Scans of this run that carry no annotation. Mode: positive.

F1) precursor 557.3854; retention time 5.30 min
mz <- c(194.9997, 197.0156, 198.9960, 213.0089, 214.9931, 229.0029, 231.0192, 232.9992, 247.0155, 517.3922)
intensity <- c(25, 100, 39, 67, 34, 63, 38, 60, 66, 39)

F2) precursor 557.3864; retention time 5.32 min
mz <- c(194.9997, 197.0143, 198.9960, 213.0094, 214.9916, 229.0060, 231.0224, 247.0155, 517.3909, 518.3969)
intensity <- c(32, 100, 68, 79, 43, 82, 34, 70, 52, 35)

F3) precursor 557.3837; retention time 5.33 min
mz <- c(197.0151, 198.9966, 213.0111, 214.9885, 217.0080, 229.0029, 231.0175, 233.0014, 247.0158, 517.3925)
intensity <- c(82, 44, 100, 46, 33, 87, 48, 67, 64, 66)

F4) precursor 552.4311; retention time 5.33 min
mz <- c(197.0167, 198.9953, 213.0081, 214.9917, 217.0043, 229.0051, 247.0136, 309.1355, 517.3909, 550.6271)
intensity <- c(61, 40, 100, 44, 26, 87, 53, 23, 39, 66)

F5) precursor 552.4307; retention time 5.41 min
mz <- c(197.0150, 213.0108, 214.9879, 229.0041, 231.0177, 247.0141, 248.0135, 249.0066, 517.3868, 550.6290)
intensity <- c(73, 47, 27, 53, 31, 53, 29, 25, 37, 100)

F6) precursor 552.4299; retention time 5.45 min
mz <- c(197.0146, 198.9946, 213.0124, 214.9926, 229.0054, 231.0189, 233.0030, 247.0132, 517.3912, 550.6332)
intensity <- c(54, 100, 66, 70, 44, 63, 41, 69, 62, 88)

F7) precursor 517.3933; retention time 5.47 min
mz <- c(194.9992, 197.0150, 198.9942, 213.0099, 214.9896, 217.0048, 229.0043, 231.0192, 232.9996, 247.0139)
intensity <- c(23, 93, 49, 100, 54, 35, 78, 37, 47, 71)

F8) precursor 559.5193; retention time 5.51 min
mz <- c(183.0000, 197.0147, 198.9929, 213.0077, 214.9883, 229.0054, 230.9993, 232.9999, 247.0162, 559.5186)
intensity <- c(29, 71, 23, 43, 42, 78, 21, 50, 46, 100)

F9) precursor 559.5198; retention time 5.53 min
mz <- c(180.9835, 197.0151, 198.9988, 213.0104, 214.9849, 229.0051, 231.0198, 247.0163, 517.3952, 559.5187)
intensity <- c(30, 83, 40, 66, 50, 84, 45, 70, 65, 100)

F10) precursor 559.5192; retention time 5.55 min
mz <- c(197.0146, 198.9933, 213.0105, 214.9888, 229.0048, 231.0213, 232.9991, 295.1293, 517.3895, 559.5182)
intensity <- c(47, 29, 40, 23, 54, 21, 33, 15, 47, 100)

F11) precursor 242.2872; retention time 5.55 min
mz <- c(93.0451, 107.0651, 113.0212, 129.0526, 131.0309, 145.0480, 147.0426, 159.1018, 199.2428, 242.2898)
intensity <- c(7, 10, 32, 42, 13, 9, 14, 7, 9, 100)

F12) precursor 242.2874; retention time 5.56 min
mz <- c(77.0107, 113.0228, 115.0163, 129.0539, 131.0320, 145.0476, 147.0431, 223.1647, 227.1317, 242.2877)
intensity <- c(7, 20, 13, 87, 8, 15, 11, 17, 7, 100)

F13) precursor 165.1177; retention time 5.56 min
mz <- c(84.0520, 105.9405, 107.0656, 109.0413, 109.0804, 123.0871, 124.0698, 124.0927, 126.0178, 132.0725)
intensity <- c(11, 9, 39, 6, 8, 12, 10, 100, 7, 10)

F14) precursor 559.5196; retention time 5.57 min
mz <- c(197.0143, 198.9928, 213.0099, 214.9911, 229.0054, 231.0176, 232.9990, 247.0136, 517.3915, 559.5192)
intensity <- c(30, 31, 84, 46, 58, 23, 34, 34, 37, 100)

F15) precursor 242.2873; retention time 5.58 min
mz <- c(95.0212, 111.0413, 113.0223, 115.0225, 129.0533, 130.0558, 145.0497, 147.0447, 223.1707, 242.2872)
intensity <- c(22, 14, 38, 7, 40, 10, 13, 6, 8, 100)

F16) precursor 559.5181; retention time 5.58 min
mz <- c(197.0128, 198.9968, 213.0119, 214.9949, 217.0069, 229.0066, 231.0193, 247.0142, 517.3905, 559.5200)
intensity <- c(37, 32, 75, 25, 21, 58, 22, 48, 21, 100)

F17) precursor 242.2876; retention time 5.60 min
mz <- c(95.0103, 95.0232, 108.0745, 113.0234, 115.0176, 129.0534, 131.0333, 133.0287, 145.0484, 242.2874)
intensity <- c(17, 24, 13, 36, 15, 100, 13, 20, 23, 74)

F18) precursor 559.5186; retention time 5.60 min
mz <- c(197.0164, 198.9949, 213.0084, 214.9919, 229.0054, 233.0001, 247.0130, 517.3941, 557.3923, 559.5155)
intensity <- c(43, 45, 43, 45, 100, 51, 37, 61, 33, 99)

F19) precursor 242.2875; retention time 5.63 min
mz <- c(113.0210, 115.0423, 129.0524, 130.0535, 131.0318, 133.0261, 145.0478, 147.0457, 207.1333, 242.2886)
intensity <- c(61, 8, 82, 9, 7, 11, 18, 16, 12, 100)

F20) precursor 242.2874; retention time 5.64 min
mz <- c(93.0475, 113.0023, 113.0234, 127.0382, 129.0527, 131.0502, 145.0449, 147.0424, 224.1742, 242.2900)
intensity <- c(11, 10, 39, 10, 60, 8, 25, 15, 11, 100)

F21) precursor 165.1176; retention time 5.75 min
mz <- c(83.0725, 97.0643, 104.0148, 107.0482, 107.0666, 108.0693, 120.0856, 124.0921, 131.0670, 148.0926)
intensity <- c(14, 13, 13, 12, 60, 15, 17, 100, 12, 14)

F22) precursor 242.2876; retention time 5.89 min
mz <- c(95.0225, 111.0389, 113.0242, 115.0231, 129.0548, 130.0578, 131.0365, 133.0252, 147.0470, 242.2882)
intensity <- c(14, 16, 44, 13, 100, 20, 22, 19, 13, 65)

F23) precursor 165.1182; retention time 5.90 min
mz <- c(95.9566, 107.0660, 112.9595, 120.0864, 123.1019, 124.0932, 132.0759, 136.0900, 139.1053, 148.0899)
intensity <- c(10, 63, 9, 18, 17, 100, 9, 11, 10, 55)

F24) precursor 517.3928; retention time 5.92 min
mz <- c(197.0142, 198.9937, 210.9938, 213.0103, 214.9872, 217.0059, 229.0055, 231.0214, 232.9976, 247.0136)
intensity <- c(100, 70, 30, 100, 47, 44, 65, 44, 37, 92)

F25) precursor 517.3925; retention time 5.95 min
mz <- c(195.0003, 197.0145, 198.9923, 213.0106, 214.9891, 229.0051, 231.0195, 232.9970, 247.0112, 517.3903)
intensity <- c(28, 100, 24, 74, 32, 69, 24, 40, 49, 27)

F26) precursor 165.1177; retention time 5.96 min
mz <- c(95.0680, 103.0490, 107.0635, 109.0829, 112.0469, 120.0830, 124.0917, 134.0944, 147.0955, 148.0976)
intensity <- c(9, 8, 36, 11, 10, 18, 100, 7, 9, 13)

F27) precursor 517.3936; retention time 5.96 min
mz <- c(197.0148, 198.9956, 213.0098, 214.9880, 229.0022, 230.0053, 231.0174, 233.0020, 247.0161, 517.3911)
intensity <- c(100, 62, 90, 27, 60, 24, 26, 32, 37, 22)

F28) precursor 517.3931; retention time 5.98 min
mz <- c(197.0135, 198.9975, 213.0112, 214.9906, 217.0036, 229.0025, 230.0061, 231.0163, 247.0139, 248.0106)
intensity <- c(63, 56, 100, 63, 71, 70, 39, 46, 92, 39)

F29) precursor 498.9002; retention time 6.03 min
mz <- c(90.9839, 120.0841, 150.0936, 170.1038, 180.9041, 184.8897, 226.9524, 294.9419, 457.2772, 497.2813)
intensity <- c(100, 10, 10, 13, 11, 16, 23, 12, 13, 11)

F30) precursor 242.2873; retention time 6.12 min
mz <- c(85.1079, 100.0255, 113.0232, 115.0165, 129.0525, 133.0270, 145.0478, 147.0114, 147.0441, 242.2899)
intensity <- c(19, 11, 28, 16, 62, 20, 34, 13, 30, 100)

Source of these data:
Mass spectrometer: impact
Method: aqueous extract, LC-MS positive
Material: standard mix: sulfamethazine, sulfadimethoxine, sulfachloropyridazine, coumarin-314, sulfamethizole, amitriptyline
Run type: standard
Dataset: Leishmania major ear infection Apr 2017
